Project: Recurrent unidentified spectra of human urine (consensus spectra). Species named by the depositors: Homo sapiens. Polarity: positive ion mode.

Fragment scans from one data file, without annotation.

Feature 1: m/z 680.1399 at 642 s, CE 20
87.9960	44
95.0570	44
120.9683	46
177.0549	84
274.0693	58
281.8301	46
343.0206	49
410.0546	107
415.1181	45
428.0680	54
429.0620	195
484.9809	93
485.0880	999
502.9932	127
504.1584	47
671.7087	41

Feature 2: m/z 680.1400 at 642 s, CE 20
410.0552	108
428.0655	66
429.0613	181
484.9821	129
485.0869	999
502.9917	90
503.0978	48

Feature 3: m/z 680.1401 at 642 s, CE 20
177.0547	71
410.0553	126
428.0658	94
429.0613	186
484.9816	82
485.0875	999
502.9920	73
503.0970	50

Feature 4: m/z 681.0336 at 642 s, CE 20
163.0384	49
178.2282	101
178.8200	40
202.9244	41
218.0429	55
383.9695	136
401.9849	51
484.9827	55
485.4810	60
485.9798	999
486.0942	40
503.9907	986
521.9994	45
561.0132	45
606.0037	49

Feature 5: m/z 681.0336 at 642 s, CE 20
383.9687	72
484.9827	97
485.9797	999
503.9905	495

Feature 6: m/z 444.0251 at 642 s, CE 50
121.0280	379
165.9708	126
167.9865	99
183.9814	102
194.9737	213
194.9973	245
205.9897	126
210.9686	144
221.9845	999
224.0002	191
233.0006	182
239.9952	149
242.0017	97
249.9795	340
260.0129	86
267.9905	117
279.0061	177
285.9921	160
304.0027	111
312.9792	418
323.9952	766
326.0110	107

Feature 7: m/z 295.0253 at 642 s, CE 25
195.0096	60
215.0684	999
223.0043	60
267.0442	40
295.0251	322

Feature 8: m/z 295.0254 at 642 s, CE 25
195.0091	54
215.0683	999
223.0041	69
277.0766	42
295.0255	55

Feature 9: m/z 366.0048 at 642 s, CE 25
134.9841	502
135.9680	51
152.9949	228
177.9898	999
178.2274	80
183.0090	193
190.0867	297
196.0007	401
199.0048	81
201.0198	155
203.9877	62
204.0108	110
220.0062	112
221.9982	226
222.0218	141
226.0147	329
227.0671	58
242.0106	82
245.0146	59
283.9669	60
302.0194	60
305.9713	159

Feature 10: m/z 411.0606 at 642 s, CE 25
201.1234	114
202.1267	48
235.0278	156
235.0599	45
235.0959	120
253.0385	999
271.0490	420
295.0489	246
323.0443	144
351.0378	50

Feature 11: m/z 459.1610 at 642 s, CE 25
61.0398	176
163.0753	85
205.0857	101
223.0964	999
283.1518	60

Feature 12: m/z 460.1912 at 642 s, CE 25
65.0257	15
93.8758	16
131.0158	15
160.1322	17
272.0931	15
283.1054	14
284.0918	39
291.0237	41
311.0393	16
338.2669	16
373.1587	320
427.2827	17
436.8640	17
460.1910	999

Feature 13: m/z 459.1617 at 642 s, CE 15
61.0398	70
223.0967	999

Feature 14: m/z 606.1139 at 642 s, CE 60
56.9649	45
150.0075	64
176.0020	177
190.0177	141
194.0125	394
199.0280	46
208.0282	326
215.9972	50
217.0179	40
226.0386	108
234.0075	222
235.0279	389
238.0150	61
252.0180	203
253.0384	999
270.0287	41
271.0489	245

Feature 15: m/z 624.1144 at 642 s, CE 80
56.9650	385
150.0075	60
168.0181	177
176.0022	44
181.0175	44
187.0278	118
194.0127	791
197.0123	62
199.0281	199
208.0283	488
212.0232	999
213.0072	71
214.9847	48
217.0285	67
217.0388	67
226.0389	538
231.0446	40
235.0392	52
244.0495	54
252.0181	74

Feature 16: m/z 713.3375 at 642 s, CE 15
70.0655	174
203.1031	97
268.1299	46
300.1561	999
301.1598	108
325.1513	229
357.1772	60
422.2039	168
470.2250	135
563.7661	54
567.2792	50
592.2744	62

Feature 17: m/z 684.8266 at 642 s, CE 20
70.0655	338
91.0101	60
116.9328	57
155.9992	62
178.2243	381
203.1027	103
268.1300	58
300.1556	999
303.9602	46
341.3605	54
429.0902	73
450.2141	59
457.1865	56
470.2246	137
501.2734	56
524.0952	55
535.2523	203
535.7549	87
567.2800	110
607.5620	58

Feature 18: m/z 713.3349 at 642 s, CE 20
70.0652	445
78.9863	56
119.1378	55
135.0557	55
155.0812	68
183.0757	59
203.1020	123
259.7510	54
268.1284	60
300.1551	999
301.1588	130
325.1507	168
338.0407	61
354.0386	60
422.2029	187
470.2249	131
471.2343	65
563.7618	147
567.2803	73
579.5714	56
625.5483	56
667.1953	54

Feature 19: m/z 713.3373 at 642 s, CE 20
70.0654	390
157.0391	56
183.1406	52
203.1025	141
223.2785	56
268.1296	67
299.2173	46
300.1559	999
301.1591	82
325.1516	184
327.9029	55
340.1584	50
377.1015	58
422.2036	140
445.2160	53
445.7598	52
470.2267	105
478.7230	59
563.7655	66
568.2809	48
600.0432	52

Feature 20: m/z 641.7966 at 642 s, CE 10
56.0698	24
60.9927	31
66.9317	37
96.9010	41
103.9702	24
178.2271	103
184.1497	45
230.8276	42
255.2503	43
330.8524	48
384.0698	46
416.0216	42
465.7062	41
501.2403	41
543.4803	50
559.5829	41
641.7967	999

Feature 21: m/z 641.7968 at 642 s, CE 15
78.0019	69
115.1156	78
156.0883	74
178.2289	76
271.1700	61
293.8797	68
360.3556	78
393.8837	79
436.6997	66
525.2327	82
539.1142	79
577.0244	84
577.2748	68
594.4371	73
641.7973	999

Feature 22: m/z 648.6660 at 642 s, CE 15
68.0322	47
75.1069	47
163.9074	48
172.1139	46
183.9034	44
216.0975	98
273.1830	48
284.0999	40
435.1510	47
440.3395	51
456.6799	46
515.5287	49
519.7090	40
538.2902	51
639.6572	54
642.9946	99
645.6618	49
645.9974	67
646.1621	81
646.3302	72
646.5038	50
648.6662	999

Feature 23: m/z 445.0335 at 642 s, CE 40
121.0285	587
191.9743	371
194.9740	156
205.9900	293
209.9849	252
210.9689	263
221.9848	455
224.0009	165
239.9954	78
249.9797	999
250.9833	60
267.9903	644
280.0061	172
298.0151	110
308.0007	92
311.9955	84
312.9792	191
323.9953	208
324.9983	262
326.0110	469
342.0029	165
351.9903	123

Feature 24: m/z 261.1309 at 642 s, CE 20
261.1311	999

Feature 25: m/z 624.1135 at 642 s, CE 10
429.0603	999

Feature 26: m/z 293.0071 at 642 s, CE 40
103.9645	54
140.9849	54
149.9699	50
168.9798	291
170.9954	84
176.0023	50
177.9802	79
179.9959	75
180.9802	44
180.9912	206
186.9903	139
194.0129	97
195.9907	123
196.9747	999
207.9906	76
208.0285	90
212.9696	112
213.9774	45
214.9853	377
223.9854	117
251.9805	115
269.9914	81

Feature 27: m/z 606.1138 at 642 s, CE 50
176.0020	91
177.0547	46
190.0174	58
194.0125	202
208.0282	179
215.9964	75
226.0390	109
234.0075	389
235.0279	242
252.0181	535
253.0384	999
270.0284	138
271.0489	397
355.0488	44
373.0604	46

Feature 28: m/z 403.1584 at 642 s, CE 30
191.1070	67
227.1259	999
288.2041	47
403.1582	41

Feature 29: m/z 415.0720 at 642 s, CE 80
65.0387	52
121.0286	142
167.0285	81
173.0391	66
180.0238	100
183.0234	260
185.0390	62
198.0342	119
199.0183	117
209.0265	87
210.0343	999
243.0597	130
256.0550	102
259.0547	157
266.0393	54
274.0655	54
281.0504	56
286.0656	61
293.0502	154
295.0420	106
296.0499	115
322.0530	94

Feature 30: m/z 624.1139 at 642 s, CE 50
157.9910	45
176.0016	271
190.0173	122
194.0121	540
194.9962	120
208.0278	363
212.0227	68
213.0067	126
215.9965	187
226.0383	199
234.0071	840
252.0177	999
270.0283	306
296.0227	41
315.0174	55
